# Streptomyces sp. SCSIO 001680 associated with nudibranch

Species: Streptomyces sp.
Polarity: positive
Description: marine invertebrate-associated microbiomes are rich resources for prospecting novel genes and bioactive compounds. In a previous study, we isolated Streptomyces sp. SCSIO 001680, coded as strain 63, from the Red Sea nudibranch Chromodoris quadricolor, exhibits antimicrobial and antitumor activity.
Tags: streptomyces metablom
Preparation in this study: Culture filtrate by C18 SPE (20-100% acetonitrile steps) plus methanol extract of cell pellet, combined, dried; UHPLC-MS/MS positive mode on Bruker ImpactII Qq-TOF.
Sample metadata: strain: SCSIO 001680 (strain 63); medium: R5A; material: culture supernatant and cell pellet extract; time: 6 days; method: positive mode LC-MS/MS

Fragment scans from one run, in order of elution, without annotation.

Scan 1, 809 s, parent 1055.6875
528.3513:1.00
529.3542:0.36
510.3414:0.16
492.3317:0.10
530.3578:0.06
322.2000:0.03
334.1984:0.02
376.2413:0.02

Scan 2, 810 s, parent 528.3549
528.3529:1.00
510.3408:0.51
212.1469:0.46
196.1561:0.28
156.1371:0.28
210.1681:0.21
157.1443:0.19
172.1266:0.19
511.3438:0.18
492.3306:0.18
322.2000:0.15
226.1593:0.15
173.1334:0.11
174.1412:0.11
194.1410:0.10
182.1445:0.10
158.1515:0.08
209.1616:0.08

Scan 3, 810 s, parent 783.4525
263.1930:1.00
137.1231:0.58
331.2090:0.38
407.2173:0.27
721.4513:0.26
123.1500:0.26
179.1553:0.25
783.4503:0.25
109.1412:0.23
139.1382:0.21
363.2323:0.20
149.1548:0.20
625.3740:0.19
593.3486:0.17
657.3998:0.16
153.1120:0.16
151.1333:0.15
99.1257:0.14

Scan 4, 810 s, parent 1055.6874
528.3510:1.00
529.3541:0.36
510.3411:0.16
492.3319:0.09
530.3579:0.06
322.2001:0.03
334.1988:0.02
376.2414:0.02

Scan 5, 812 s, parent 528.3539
528.3511:1.00
510.3393:0.45
212.1462:0.41
196.1554:0.25
156.1366:0.24
210.1674:0.18
172.1261:0.17
157.1439:0.17
511.3425:0.16
492.3294:0.15
226.1585:0.13
322.1992:0.13
173.1330:0.10
174.1407:0.09
194.1403:0.09
182.1439:0.09
158.1509:0.07
209.1610:0.07

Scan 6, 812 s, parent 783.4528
263.1920:1.00
137.1227:0.59
331.2077:0.39
721.4486:0.28
407.2159:0.27
783.4478:0.27
179.1546:0.25
123.1495:0.23
109.1407:0.22
625.3723:0.22
139.1374:0.21
363.2301:0.20
593.3469:0.19
657.3978:0.18
149.1542:0.18
264.1956:0.17
153.1112:0.16
689.4229:0.15

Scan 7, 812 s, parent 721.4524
263.1919:1.00
137.1227:0.84
331.2085:0.81
123.1495:0.59
179.1552:0.54
721.4468:0.42
149.1545:0.40
363.2320:0.33
625.3712:0.33
593.3455:0.29
139.1379:0.28
657.3974:0.27
135.1441:0.26
689.4233:0.26
99.1256:0.25
151.1330:0.21
193.1667:0.20
161.1497:0.19

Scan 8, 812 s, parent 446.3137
446.3116:1.00
212.1459:0.46
156.1366:0.16
172.1257:0.15
428.3032:0.11
226.1588:0.11
196.1550:0.10
194.1401:0.07
182.1428:0.05
208.1529:0.04
322.1993:0.03
145.1608:0.03

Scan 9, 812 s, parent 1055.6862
528.3489:1.00
510.3394:0.16
492.3293:0.11
322.1990:0.04
334.1977:0.03
376.2398:0.02

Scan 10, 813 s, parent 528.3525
528.3488:1.00
212.1454:0.29
510.3383:0.27
196.1548:0.17
156.1362:0.16
210.1668:0.12
172.1255:0.12
157.1434:0.12
511.3412:0.09
492.3285:0.09
226.1578:0.09
322.1984:0.09
173.1324:0.07
174.1401:0.07
194.1399:0.06
182.1433:0.06
158.1507:0.05
208.1520:0.05

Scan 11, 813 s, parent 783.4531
263.1914:1.00
137.1224:0.58
331.2071:0.39
721.4473:0.32
407.2148:0.30
783.4473:0.29
625.3709:0.25
179.1542:0.25
123.1492:0.24
109.1404:0.22
657.3962:0.21
593.3456:0.21
363.2296:0.21
139.1371:0.20
689.4216:0.17
149.1540:0.17
264.1948:0.17
153.1111:0.15

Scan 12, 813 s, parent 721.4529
263.1920:1.00
331.2080:0.79
137.1225:0.79
179.1542:0.59
123.1492:0.57
109.1406:0.39
721.4467:0.37
149.1544:0.37
593.3455:0.34
139.1375:0.32
625.3710:0.31
363.2301:0.30
657.3965:0.29
99.1255:0.27
689.4213:0.26
135.1438:0.21
125.1641:0.20
153.1477:0.20
